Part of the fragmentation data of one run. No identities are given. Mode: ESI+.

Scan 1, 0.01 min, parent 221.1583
123.1344 (62), 165.1920 (63), 175.0958 (53), 177.1239 (76), 179.1476 (132), 193.1469 (155), 203.0488 (88), 205.0915 (999), 206.1516 (330), 207.0701 (45)

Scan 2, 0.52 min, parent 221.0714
132.8410 (43), 165.1981 (142), 175.1293 (78), 179.0620 (119), 193.0975 (154), 203.1963 (118), 205.0716 (999), 206.0959 (253), 207.1206 (94)

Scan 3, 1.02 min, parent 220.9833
164.8701 (45), 179.0601 (44), 193.0282 (127), 203.2140 (101), 205.0689 (999), 206.0928 (235)

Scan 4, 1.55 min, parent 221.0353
150.9779 (44), 161.1324 (60), 165.0364 (132), 175.1033 (87), 178.9678 (88), 193.0731 (212), 203.1218 (160), 205.0258 (999), 206.1630 (241), 207.1543 (136)

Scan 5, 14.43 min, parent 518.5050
175.2250 (167), 219.2400 (329), 261.0027 (142), 292.2468 (187), 328.8019 (151), 336.2082 (169), 398.1851 (198), 437.9492 (169), 459.4464 (277), 471.9852 (141), 499.8668 (488), 506.8271 (999), 509.2233 (419), 512.9042 (280)

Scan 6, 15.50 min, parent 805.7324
683.6219 (45), 743.6987 (226), 761.6072 (208), 787.6974 (999)

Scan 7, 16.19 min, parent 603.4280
209.1193 (108), 253.2621 (449), 271.2324 (458), 289.2184 (648), 363.4454 (197), 381.4547 (347), 383.3160 (138), 399.3820 (149), 417.4787 (232), 425.5015 (104), 435.4953 (999), 531.5070 (113), 567.6099 (168), 585.6156 (637)

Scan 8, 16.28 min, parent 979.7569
365.2990 (94), 407.2415 (423), 437.2216 (259), 467.3217 (520), 468.3535 (87), 509.4389 (83), 527.3761 (999), 528.3674 (62), 817.6978 (663), 818.8414 (115), 893.7295 (55), 909.7178 (174), 921.6350 (124), 951.6442 (57)

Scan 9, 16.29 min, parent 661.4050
281.3062 (40), 397.4197 (54), 415.4633 (74), 433.5130 (292), 469.4040 (91), 511.5832 (44), 529.3077 (80), 547.4628 (301), 565.5757 (42), 583.5305 (993), 601.5543 (999), 625.5171 (63), 643.5042 (271)

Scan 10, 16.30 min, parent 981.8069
407.2664 (289), 408.2741 (136), 437.3211 (181), 438.3140 (114), 467.2912 (332), 468.2819 (211), 469.2513 (130), 527.4014 (581), 528.3783 (373), 529.2861 (219), 819.6740 (519), 909.7280 (999), 910.7559 (124), 963.8323 (428)

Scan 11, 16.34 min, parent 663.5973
399.3566 (45), 417.3497 (163), 435.3954 (373), 513.4713 (72), 549.5340 (160), 567.6108 (317), 585.4503 (794), 603.4390 (999), 645.5789 (506)

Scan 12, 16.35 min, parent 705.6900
397.3896 (50), 451.5280 (45), 587.5651 (51), 627.6981 (93), 633.4648 (96), 643.6011 (55), 644.7307 (138), 645.6345 (999), 646.6437 (62), 647.7391 (48), 669.5196 (64), 687.5384 (164)

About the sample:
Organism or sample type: Actaea racemosa
MS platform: LTQ XL
Material: seed extract
Data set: Analysis of botanicals and botanical supplements by LC-MS/MS-based molecular networking: approaches for annotating plant metabolites and authentication
